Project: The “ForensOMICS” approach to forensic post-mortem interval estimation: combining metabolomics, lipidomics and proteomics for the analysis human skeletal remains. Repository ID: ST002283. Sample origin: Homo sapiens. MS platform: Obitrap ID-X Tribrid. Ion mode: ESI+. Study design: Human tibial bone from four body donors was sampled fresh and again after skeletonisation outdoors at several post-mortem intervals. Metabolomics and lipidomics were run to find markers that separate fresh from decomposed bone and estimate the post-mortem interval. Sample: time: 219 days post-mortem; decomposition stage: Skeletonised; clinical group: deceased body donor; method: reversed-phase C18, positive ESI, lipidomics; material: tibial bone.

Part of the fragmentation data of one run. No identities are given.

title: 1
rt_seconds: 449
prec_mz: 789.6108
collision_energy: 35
mass/charge;Intensity
184.0730;100
789.6126;33
185.0765;27
186.0774;20
86.0961;7
124.9994;5
89.0594;5
133.0856;4
726.6082;4
702.7870;3
87.0994;3
446.2055;3
506.4578;3
$$$$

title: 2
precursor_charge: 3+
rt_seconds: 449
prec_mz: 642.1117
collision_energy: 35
mass/charge;Intensity
173.4565;100
241.2155;72
173.4660;72
429.2325;44
177.1114;39
415.2540;37
597.4541;34
624.5093;32
1020.1932;29
1035.3158;28
1188.4718;28
626.4648;28
1582.0042;28
1059.4419;27
646.1966;26
227.1997;26
459.4129;24
513.3080;24
203.6123;23
254.0332;22
342.1281;22
$$$$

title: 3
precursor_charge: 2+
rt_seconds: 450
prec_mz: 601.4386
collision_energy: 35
mass/charge;Intensity
173.4600;100
133.0855;95
177.1116;41
370.3550;35
221.1375;19
417.2592;17
585.4429;17
134.0888;13
369.3525;12
178.1143;11
117.0906;11
697.4412;10
239.1480;9
921.6867;9
313.3094;9
1053.7781;8
593.4283;8
358.3385;8
416.2559;8
733.7170;8
309.1899;7
199.1258;7
381.5821;7
332.0874;7
965.7242;7
197.1169;7
265.1641;7
223.6592;7
$$$$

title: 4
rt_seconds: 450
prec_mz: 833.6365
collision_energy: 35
mass/charge;Intensity
833.6288;100
89.0594;92
133.0854;77
816.6080;77
635.6839;52
472.3186;50
552.2245;49
443.0090;45
386.8090;45
229.0057;45
347.7773;45
135.8923;41
171.0294;41
135.9710;35
110.0966;34
113.8671;33
128.8687;33
119.1463;31
115.9921;29
99.8767;27
$$$$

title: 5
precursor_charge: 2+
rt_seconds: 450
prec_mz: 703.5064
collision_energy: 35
mass/charge;Intensity
564.5051;100
705.4850;45
173.4615;42
705.6111;17
133.0854;14
563.5023;7
177.1115;5
688.5131;5
207.4279;4
997.3002;3
500.7322;3
261.5060;3
322.0603;3
395.9265;3
200.6685;3
$$$$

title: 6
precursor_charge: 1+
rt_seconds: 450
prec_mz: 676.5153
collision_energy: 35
mass/charge;Intensity
136.0613;100
676.5134;42
$$$$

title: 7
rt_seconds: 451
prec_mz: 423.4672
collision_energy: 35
mass/charge;Intensity
423.4670;100
133.0858;2
195.1214;1
235.7997;1
399.8826;1
163.0773;1
202.1445;1
73.0633;1
71.0852;1
269.7733;1
135.9555;1
$$$$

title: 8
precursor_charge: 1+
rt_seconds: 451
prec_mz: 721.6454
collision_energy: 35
mass/charge;Intensity
721.6448;100
352.2854;22
116.0706;5
580.5659;2
380.3170;2
136.8293;2
113.9756;2
383.0958;2
140.0973;2
207.2633;2
194.7869;2
$$$$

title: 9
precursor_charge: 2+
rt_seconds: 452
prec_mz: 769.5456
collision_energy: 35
mass/charge;Intensity
133.0854;100
173.4580;76
177.1117;41
769.5441;30
221.1379;30
199.1246;20
173.4674;17
761.5328;16
353.2168;14
872.5382;13
1345.9636;13
341.3408;13
385.3675;12
1169.8551;12
1212.8696;12
1301.9135;12
355.7917;10
961.5918;10
1125.8337;10
184.0731;9
1004.6137;9
397.2435;8
1049.6412;8
260.1139;8
1256.8965;8
297.3145;8
663.2880;8
916.5658;8
$$$$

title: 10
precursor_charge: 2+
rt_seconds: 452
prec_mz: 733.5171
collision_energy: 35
mass/charge;Intensity
173.4638;100
133.0855;47
184.0728;42
173.4544;19
268.2631;17
177.1117;17
1007.6433;14
132.6701;13
1203.4341;12
537.4828;11
435.4397;11
386.8725;11
309.5301;11
244.8664;11
243.5978;9
167.5881;9
174.1892;9
151.0052;9
183.5976;9
136.5478;8
169.1107;8
149.3035;8
190.3828;8
$$$$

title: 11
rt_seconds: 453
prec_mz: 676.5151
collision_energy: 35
mass/charge;Intensity
136.0614;100
676.5137;60
133.0854;4
658.5557;3
345.1906;3
$$$$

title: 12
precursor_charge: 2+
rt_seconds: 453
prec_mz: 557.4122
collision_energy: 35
mass/charge;Intensity
173.4617;100
133.0856;41
177.1118;21
559.3828;17
541.4187;12
373.2348;12
327.2005;11
511.4418;10
458.2907;10
744.8488;10
410.0646;10
165.0906;9
659.2164;9
279.1355;8
134.0889;8
339.9648;8
168.7140;8
189.6654;8
744.7714;8
189.7287;8
490.8543;8
232.2165;8
477.6301;8
306.8679;8
202.2758;7
196.0834;7
133.2655;6
156.0118;6
$$$$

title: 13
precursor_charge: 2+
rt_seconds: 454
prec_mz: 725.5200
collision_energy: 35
mass/charge;Intensity
173.4607;100
133.0856;47
177.1117;18
1050.6478;10
1092.6896;9
921.7163;9
828.0085;9
718.0089;9
221.1379;8
537.4049;8
562.0577;8
183.9422;7
567.9401;7
359.4851;7
184.6051;6
147.4801;6
153.1141;6
158.7804;6
141.0266;6
144.4098;5
132.8369;5
129.4980;5
$$$$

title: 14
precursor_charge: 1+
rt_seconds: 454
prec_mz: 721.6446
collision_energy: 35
mass/charge;Intensity
721.6501;100
380.3192;26
116.0711;7
352.2873;7
439.3925;4
97.1016;2
83.0858;1
265.2541;1
95.0858;1
336.3268;1
121.1016;1
109.1013;1
135.1172;1
411.3607;1
334.3123;1
$$$$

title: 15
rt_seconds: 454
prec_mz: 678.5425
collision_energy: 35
mass/charge;Intensity
678.5392;100
660.5703;38
136.0614;31
89.0595;17
133.0853;12
97.1010;10
$$$$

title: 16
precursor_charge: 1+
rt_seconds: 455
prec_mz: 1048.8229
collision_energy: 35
mass/charge;Intensity
309.2783;100
1048.8209;27
679.8328;5
601.1306;5
452.9712;5
581.4355;4
402.6856;4
272.7592;4
202.8682;3
167.9063;3
$$$$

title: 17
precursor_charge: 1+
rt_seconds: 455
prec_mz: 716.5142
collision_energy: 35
mass/charge;Intensity
577.5226;100
603.5370;12
89.0601;9
95.0859;9
133.0863;6
109.1017;5
97.1016;5
282.2797;3
$$$$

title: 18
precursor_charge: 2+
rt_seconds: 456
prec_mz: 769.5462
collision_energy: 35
mass/charge;Intensity
133.0855;100
173.4564;67
173.4657;54
177.1117;48
221.1380;34
385.3680;13
199.1250;13
265.1641;13
1168.8315;12
761.5338;12
1004.6199;12
1212.8749;11
535.4565;11
341.3400;11
221.6390;10
960.5920;10
1344.9484;10
131.0696;10
1450.0157;10
185.9421;10
175.0960;9
641.4297;8
184.0737;8
309.1906;8
264.5390;8
339.1447;8
180.1289;7
158.3890;7
$$$$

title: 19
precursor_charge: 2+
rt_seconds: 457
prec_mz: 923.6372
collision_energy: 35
mass/charge;Intensity
173.4604;100
177.1118;9
565.5214;7
496.5463;7
454.1661;7
1007.0565;7
200.5419;6
1112.5781;6
512.9774;6
265.2484;6
227.7509;6
171.2502;5
200.0702;5
$$$$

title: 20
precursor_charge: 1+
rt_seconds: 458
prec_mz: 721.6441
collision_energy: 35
mass/charge;Intensity
721.6498;100
380.3190;30
116.0711;7
439.3925;5
336.3284;1
265.2541;1
83.0858;1
334.3122;1
97.1016;1
352.2864;1
380.2899;1
95.0859;1
184.0742;1
$$$$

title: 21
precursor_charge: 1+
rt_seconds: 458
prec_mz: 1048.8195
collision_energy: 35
mass/charge;Intensity
309.2782;100
1048.8206;22
828.5646;4
161.8240;4
595.2768;4
148.8402;4
328.0894;4
185.0727;4
182.9808;3
$$$$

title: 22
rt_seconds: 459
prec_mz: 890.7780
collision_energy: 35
mass/charge;Intensity
264.2679;100
792.6700;41
617.5124;36
577.5174;36
591.4968;34
228.2677;29
630.6166;18
589.4781;12
283.2616;11
603.5353;11
612.6068;10
552.2286;10
183.1372;10
95.0851;9
478.1989;9
400.1981;8
577.5993;8
599.5046;8
413.8028;8
536.2212;8
240.9714;8
341.7402;8
447.9499;7
346.3315;7
132.8260;7
225.1167;7
327.0517;7
168.1204;6
$$$$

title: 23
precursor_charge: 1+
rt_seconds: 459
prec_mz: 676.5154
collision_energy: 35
mass/charge;Intensity
150.0772;100
676.5147;71
$$$$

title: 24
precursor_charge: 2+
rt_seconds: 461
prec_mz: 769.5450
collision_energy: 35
mass/charge;Intensity
173.4637;100
133.0855;88
177.1116;36
221.1376;23
173.4539;22
769.5421;19
341.3412;15
385.3682;13
1474.5814;12
671.5819;11
1097.6710;11
983.7952;11
592.2181;11
521.6567;11
243.1497;10
379.2471;10
458.5008;9
175.0956;9
217.7833;9
194.4279;9
131.0701;9
309.1904;9
242.5824;8
448.5755;8
249.7456;8
265.9173;8
133.8250;7
130.3615;6
$$$$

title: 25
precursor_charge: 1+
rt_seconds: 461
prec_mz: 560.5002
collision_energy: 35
mass/charge;Intensity
560.4999;100
560.4465;1
560.5997;1
560.5815;1
$$$$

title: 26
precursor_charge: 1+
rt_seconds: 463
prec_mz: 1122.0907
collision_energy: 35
mass/charge;Intensity
264.2679;100
520.5078;68
521.5114;41
265.2716;23
282.2779;14
252.2677;9
601.2950;8
391.1001;8
284.0019;8
565.0577;8
493.3081;7
550.4309;7
356.0959;7
495.5038;7
160.1460;7
280.7320;6
188.0785;6
154.9523;6
119.0332;5
$$$$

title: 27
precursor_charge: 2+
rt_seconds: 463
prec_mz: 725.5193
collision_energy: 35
mass/charge;Intensity
133.0857;100
173.4565;79
173.4660;58
177.1120;45
221.1384;35
718.0095;17
199.1255;13
134.0888;12
993.7483;12
385.3688;12
717.5053;12
472.1926;11
941.4211;11
283.1751;11
178.1156;10
1124.6072;9
243.1520;9
501.4189;9
192.3712;9
300.2021;9
191.4786;8
161.3858;7
154.8401;7
162.3383;7
153.6926;7
134.1705;7
175.2155;7
135.1012;7
$$$$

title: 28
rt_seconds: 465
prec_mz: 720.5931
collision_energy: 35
mass/charge;Intensity
579.5295;100
720.6007;37
184.0745;31
565.5251;17
578.5236;14
246.2164;11
673.1025;11
440.4586;10
432.1211;10
$$$$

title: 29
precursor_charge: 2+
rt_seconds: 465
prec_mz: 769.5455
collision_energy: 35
mass/charge;Intensity
133.0855;100
177.1117;45
173.4600;41
769.5458;21
147.3615;21
221.1380;19
341.3409;15
1212.8704;15
385.3690;14
761.5328;14
199.1243;11
309.1894;10
342.3446;9
761.0331;9
131.0697;9
161.1167;8
488.4134;8
229.6518;8
1257.9038;8
1485.7740;7
1301.9301;7
283.1741;7
1300.9209;7
147.3511;7
265.1638;7
243.1515;7
792.5944;7
1092.6675;6
$$$$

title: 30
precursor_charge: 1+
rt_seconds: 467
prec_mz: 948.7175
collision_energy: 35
mass/charge;Intensity
133.0855;100
177.1115;64
932.6956;64
481.4883;57
633.7713;47
309.1926;46
350.9158;46
134.1587;36
142.9531;36
$$$$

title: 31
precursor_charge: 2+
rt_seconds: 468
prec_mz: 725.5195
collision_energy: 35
mass/charge;Intensity
133.0855;100
173.4563;75
173.4660;63
177.1116;44
718.0101;28
727.0295;21
165.0905;19
134.0888;17
341.3407;16
994.7469;16
978.7581;14
766.8548;14
816.9747;14
718.5135;13
647.0652;12
412.4436;12
182.6160;12
226.8988;11
259.5909;10
161.7379;10
205.7384;9
133.3953;9
210.9951;8
$$$$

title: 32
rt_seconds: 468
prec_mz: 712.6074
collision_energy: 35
mass/charge;Intensity
712.6130;100
474.3822;39
236.1506;36
456.3720;14
89.0601;12
133.0866;6
144.1026;4
87.0444;3
162.1133;2
177.1132;2
355.0726;2
221.1393;2
97.1016;2
85.1014;2
412.3818;2
474.3420;1
134.0897;1
$$$$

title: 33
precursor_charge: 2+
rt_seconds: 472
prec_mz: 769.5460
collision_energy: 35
mass/charge;Intensity
133.0855;100
173.4595;59
177.1117;56
221.1381;25
341.3416;15
761.5339;11
199.1248;11
1081.8048;9
1213.8744;9
769.5453;8
385.3667;8
175.0965;8
309.1913;8
1169.8452;8
178.1153;8
397.2419;7
1093.6737;7
1037.7783;7
1212.8621;7
1256.8872;7
916.5685;7
635.3926;7
353.2177;7
441.2671;7
861.8026;6
283.1741;6
265.1638;6
219.1231;6
$$$$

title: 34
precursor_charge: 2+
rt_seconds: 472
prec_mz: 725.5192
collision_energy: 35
mass/charge;Intensity
133.0855;100
685.4341;91
177.1118;61
173.4641;58
725.5200;26
221.1379;26
173.4548;19
717.5061;15
916.5649;13
309.1903;12
251.6647;12
341.3421;11
355.7926;11
1169.8450;10
353.2175;10
207.6380;10
904.6948;10
900.0808;9
385.3676;9
199.1252;9
346.7910;9
915.5571;9
229.6509;9
221.7097;8
457.5164;8
384.3341;8
458.5807;8
194.6862;7
$$$$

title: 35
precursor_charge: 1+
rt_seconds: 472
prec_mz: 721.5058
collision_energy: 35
mass/charge;Intensity
184.0742;100
721.5110;74
489.9457;24
285.1313;23
529.0247;23
314.0604;21
203.9947;21
223.0694;21
93.0697;20
387.8360;20
221.9309;20
332.3802;20
262.0902;19
296.0206;19
112.0518;19
$$$$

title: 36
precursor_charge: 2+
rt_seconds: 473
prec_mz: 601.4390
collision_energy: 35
mass/charge;Intensity
173.4638;100
133.0855;89
147.3579;64
147.3671;34
603.4088;31
173.4545;25
147.3768;24
359.1510;24
417.2584;24
1193.8265;22
716.7850;21
403.9875;21
399.3979;21
177.1117;20
147.3478;20
231.3745;18
334.8792;18
403.3767;18
314.7337;18
178.9237;17
194.4853;17
634.8257;17
545.0142;17
244.8332;16
147.3379;16
235.1946;16
184.3985;16
224.8691;16
$$$$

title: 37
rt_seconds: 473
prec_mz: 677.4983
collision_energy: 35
mass/charge;Intensity
151.0612;100
677.4933;3
$$$$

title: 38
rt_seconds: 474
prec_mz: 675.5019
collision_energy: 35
mass/charge;Intensity
89.0594;100
212.7956;81
117.0152;76
618.0453;72
155.0477;69
508.1581;69
458.9174;68
306.0560;65
$$$$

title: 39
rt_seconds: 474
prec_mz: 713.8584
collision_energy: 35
mass/charge;Intensity
499.2805;100
668.4665;92
667.4658;85
480.9258;80
612.4109;78
221.0851;73
89.0602;70
254.8354;69
291.8568;67
81.1017;60
$$$$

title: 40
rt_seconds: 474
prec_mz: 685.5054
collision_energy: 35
mass/charge;Intensity
670.4116;100
$$$$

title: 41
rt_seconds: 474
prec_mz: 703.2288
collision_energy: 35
mass/charge;Intensity
89.0601;100
133.0865;65
177.1131;32
87.0444;16
85.1015;11
221.1396;10
199.1262;8
117.0915;8
503.3092;7
504.3108;7
131.0709;6
685.5129;6
353.2181;6
686.5170;5
111.1172;5
309.1920;5
97.1015;4
113.0600;4
536.6030;3
265.1651;3
204.7746;3
124.0812;3
530.3667;3
456.2689;3
611.0361;3
$$$$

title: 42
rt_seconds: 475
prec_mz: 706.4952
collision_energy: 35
mass/charge;Intensity
495.2695;100
663.4582;85
607.3950;64
439.2064;54
551.3322;50
383.1439;41
327.0801;18
565.5221;12
$$$$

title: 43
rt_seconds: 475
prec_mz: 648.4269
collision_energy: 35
mass/charge;Intensity
89.0593;100
424.6821;95
632.8278;85
132.1099;82
239.0468;80
78.9899;79
241.2140;75
158.8253;73
$$$$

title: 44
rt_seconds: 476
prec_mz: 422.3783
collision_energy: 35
mass/charge;Intensity
422.3778;100
195.1223;2
89.0592;2
133.0858;1
73.0279;1
87.9742;1
85.1009;1
103.0383;1
377.3254;1
241.2155;1
180.8183;1
305.6917;1
327.1627;1
71.0853;1
$$$$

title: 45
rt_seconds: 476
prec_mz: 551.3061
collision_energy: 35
mass/charge;Intensity
495.2654;100
439.2043;88
89.0596;87
233.7565;46
177.1112;45
292.7561;40
$$$$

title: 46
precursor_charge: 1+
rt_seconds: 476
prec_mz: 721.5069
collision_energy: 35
mass/charge;Intensity
184.0742;100
721.5120;40
185.0775;12
300.0190;8
271.8306;8
275.2628;8
250.8313;8
$$$$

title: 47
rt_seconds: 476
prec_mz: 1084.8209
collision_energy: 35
mass/charge;Intensity
422.3779;100
$$$$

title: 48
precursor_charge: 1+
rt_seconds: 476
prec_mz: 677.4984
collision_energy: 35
mass/charge;Intensity
151.0612;100
677.4902;3
$$$$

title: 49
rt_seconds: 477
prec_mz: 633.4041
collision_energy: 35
mass/charge;Intensity
115.0862;100
380.1725;73
189.1798;72
165.1204;69
344.1578;69
255.0927;68
386.7269;64
105.1405;63
273.8488;63
134.0160;60
166.2045;58
$$$$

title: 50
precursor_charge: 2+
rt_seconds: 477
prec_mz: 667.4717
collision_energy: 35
mass/charge;Intensity
667.4663;100
498.2748;70
611.4024;67
133.0855;50
499.2778;50
555.3391;43
554.3372;38
497.2723;37
173.4649;37
442.2126;32
177.1117;30
173.4557;27
441.2093;24
610.4001;22
443.2153;19
386.1494;13
221.1379;13
1096.7881;11
553.3333;10
658.9625;9
440.2068;9
357.3358;9
313.3098;7
385.1470;7
828.5164;7
1140.8220;6
960.5959;6
1052.7654;6
$$$$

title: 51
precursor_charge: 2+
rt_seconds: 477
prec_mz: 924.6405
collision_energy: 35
mass/charge;Intensity
173.4648;100
173.4553;57
924.6543;31
1474.6788;15
537.4222;13
771.2648;13
541.2893;12
504.3127;12
1355.0402;12
338.3842;12
356.8771;11
216.9750;10
176.3939;9
178.7773;9
$$$$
